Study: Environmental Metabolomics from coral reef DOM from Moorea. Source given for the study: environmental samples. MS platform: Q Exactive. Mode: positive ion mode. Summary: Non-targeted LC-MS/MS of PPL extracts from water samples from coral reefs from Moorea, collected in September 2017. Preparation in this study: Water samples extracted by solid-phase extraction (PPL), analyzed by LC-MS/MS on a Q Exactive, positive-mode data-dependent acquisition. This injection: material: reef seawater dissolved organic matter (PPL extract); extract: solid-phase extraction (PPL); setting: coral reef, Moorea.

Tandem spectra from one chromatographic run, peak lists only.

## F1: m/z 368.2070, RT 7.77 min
199.1329 [17]
209.1328 [18]
213.0914 [21]
215.1435 [18]
227.1433 [26]
255.1382 [87]
273.1486 [97]
291.1590 [100]
333.1694 [20]
351.1807 [17]

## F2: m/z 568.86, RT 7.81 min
74.9999 [51]
76.9969 [6]
87.0077 [7]
140.9335 [4]
161.0002 [100]
162.9972 [14]
179.0109 [16]
192.1384 [4]
204.9052 [6]
206.9030 [6]

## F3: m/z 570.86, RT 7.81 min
74.9999 [49]
76.9969 [24]
87.0078 [8]
142.9316 [6]
161.0002 [100]
162.9972 [41]
179.0109 [13]
181.0077 [6]
192.1385 [11]
206.9030 [11]

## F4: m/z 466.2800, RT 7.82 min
84.0446 [11]
102.0551 [15]
119.0857 [4]
124.0759 [8]
125.0598 [3]
142.0866 [8]
222.1492 [5]
234.1492 [11]
448.2700 [100]
466.2805 [70]

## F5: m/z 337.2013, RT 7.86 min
97.0285 [20]
119.0856 [14]
151.0755 [34]
157.1014 [15]
175.1118 [14]
207.1378 [15]
217.1224 [15]
235.1332 [80]
319.1906 [16]
337.2004 [100]

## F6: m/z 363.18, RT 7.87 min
83.0493 [37]
105.0700 [26]
107.0857 [28]
119.0856 [27]
133.1013 [27]
145.1012 [28]
285.1486 [38]
299.1646 [28]
345.1697 [43]
363.1797 [100]

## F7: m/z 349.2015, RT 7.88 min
95.0856 [100]
119.0856 [49]
133.1014 [53]
145.1014 [59]
159.1172 [59]
243.1380 [71]
285.1852 [75]
303.1954 [78]
331.1907 [55]
349.2005 [69]

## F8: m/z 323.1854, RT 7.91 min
145.1013 [79]
157.1013 [59]
159.1170 [61]
185.1326 [100]
199.1482 [62]
227.1433 [98]
231.1019 [77]
245.1537 [64]
255.1380 [67]
273.1484 [70]

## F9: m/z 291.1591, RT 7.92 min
145.1013 [62]
157.1014 [40]
159.1171 [39]
185.1327 [42]
227.1433 [49]
231.1021 [34]
245.1538 [78]
255.1382 [46]
273.1488 [99]
291.1590 [100]

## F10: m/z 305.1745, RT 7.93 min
145.1014 [18]
157.1014 [19]
185.1326 [31]
227.1435 [30]
231.1019 [21]
255.1382 [19]
259.1691 [19]
273.1484 [17]
287.1639 [35]
305.1727 [100]

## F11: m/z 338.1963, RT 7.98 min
105.0700 [42]
157.1013 [41]
183.1170 [77]
185.1327 [34]
197.1327 [80]
225.1278 [100]
243.1382 [64]
253.1225 [54]
271.1329 [75]
321.1698 [63]

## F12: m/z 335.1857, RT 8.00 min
145.1015 [58]
159.1173 [56]
171.1171 [58]
173.0964 [53]
215.1073 [70]
257.1537 [100]
293.1747 [53]
299.2005 [59]
317.2114 [77]
335.1845 [94]

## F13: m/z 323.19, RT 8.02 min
119.0855 [70]
157.1014 [70]
159.1170 [66]
185.1329 [65]
227.1434 [80]
245.1535 [78]
273.1487 [76]
287.1646 [69]
305.1745 [100]
323.1856 [92]

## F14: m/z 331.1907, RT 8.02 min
119.0858 [20]
145.1014 [20]
169.1014 [34]
183.1167 [25]
203.1069 [34]
211.1485 [35]
239.1435 [48]
271.1694 [19]
313.1800 [38]
331.1906 [100]

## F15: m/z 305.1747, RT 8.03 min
145.1013 [29]
157.1014 [25]
173.0963 [38]
175.1120 [26]
185.1328 [23]
227.1433 [23]
231.1384 [37]
245.1535 [22]
287.1643 [35]
305.1744 [100]

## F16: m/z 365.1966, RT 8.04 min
81.0702 [27]
147.1171 [35]
173.0963 [27]
217.1227 [27]
273.1853 [49]
291.1951 [37]
301.1794 [57]
319.1900 [38]
347.1860 [100]
365.1962 [41]

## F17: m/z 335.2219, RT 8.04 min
95.0857 [29]
173.1328 [40]
205.1227 [28]
217.1227 [26]
219.1384 [33]
243.1382 [42]
299.2002 [46]
305.2111 [53]
317.2112 [100]
335.2217 [46]

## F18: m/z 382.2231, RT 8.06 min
125.0600 [9]
147.1170 [9]
217.1229 [10]
273.1852 [17]
291.1949 [18]
301.1796 [28]
319.1902 [21]
329.1750 [12]
347.1860 [100]
365.1967 [57]

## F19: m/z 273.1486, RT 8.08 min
105.0700 [16]
143.0857 [15]
145.1013 [22]
157.1013 [15]
169.1014 [16]
189.0911 [13]
209.1327 [14]
227.1434 [19]
255.1382 [34]
273.1486 [100]

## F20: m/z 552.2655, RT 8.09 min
87.0442 [32]
105.0548 [6]
155.0704 [100]
173.0811 [24]
191.0919 [10]
241.1069 [11]
259.1175 [24]
277.1282 [9]
345.1548 [11]
363.1654 [7]

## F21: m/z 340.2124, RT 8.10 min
145.1013 [4]
189.0911 [3]
209.1327 [4]
227.1433 [7]
245.1538 [33]
255.1381 [21]
273.1486 [100]
291.1589 [10]
305.1746 [14]
323.1852 [5]

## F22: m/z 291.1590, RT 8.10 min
105.0701 [13]
119.0857 [12]
145.1014 [19]
157.1014 [13]
227.1435 [18]
231.1378 [11]
245.1539 [85]
255.1382 [28]
273.1487 [100]
291.1589 [17]

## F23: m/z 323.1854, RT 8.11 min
105.0700 [6]
145.1013 [8]
169.1013 [6]
189.0912 [6]
199.1484 [6]
209.1327 [7]
227.1433 [11]
245.1538 [45]
255.1382 [28]
273.1487 [100]

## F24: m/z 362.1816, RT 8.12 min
87.0442 [11]
143.0706 [12]
155.0705 [100]
173.0813 [12]
241.1070 [11]
259.1179 [15]
313.1313 [4]
327.1594 [4]
344.1898 [3]
345.1547 [17]

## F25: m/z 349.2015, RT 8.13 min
95.0857 [28]
105.0701 [33]
119.0858 [27]
133.1014 [26]
145.1014 [37]
207.1017 [32]
285.1850 [100]
303.1950 [35]
313.1799 [63]
349.2001 [26]

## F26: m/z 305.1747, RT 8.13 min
145.1015 [15]
157.1016 [13]
159.1172 [12]
185.1328 [13]
227.1434 [20]
245.1538 [27]
255.1386 [21]
273.1487 [47]
287.1644 [24]
305.1733 [100]

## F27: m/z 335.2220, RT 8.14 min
81.0702 [77]
95.0857 [54]
105.0701 [58]
107.0857 [58]
109.1014 [100]
119.0857 [62]
145.1014 [66]
157.1014 [64]
159.1172 [57]
171.1173 [54]

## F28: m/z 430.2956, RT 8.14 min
81.0338 [11]
93.0700 [14]
95.0493 [15]
96.0809 [82]
107.0857 [13]
109.0650 [17]
112.0759 [77]
121.0649 [11]
121.1013 [10]
430.2961 [100]

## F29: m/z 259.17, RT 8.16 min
105.0700 [17]
131.0857 [19]
145.1014 [87]
157.1015 [33]
159.1171 [45]
171.1170 [22]
199.1486 [44]
213.1640 [23]
241.1591 [33]
259.1695 [100]

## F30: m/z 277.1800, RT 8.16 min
81.0701 [29]
107.0856 [31]
121.1012 [31]
145.1013 [62]
157.1014 [33]
159.1170 [39]
213.1640 [53]
241.1589 [50]
259.1693 [100]
277.1791 [58]
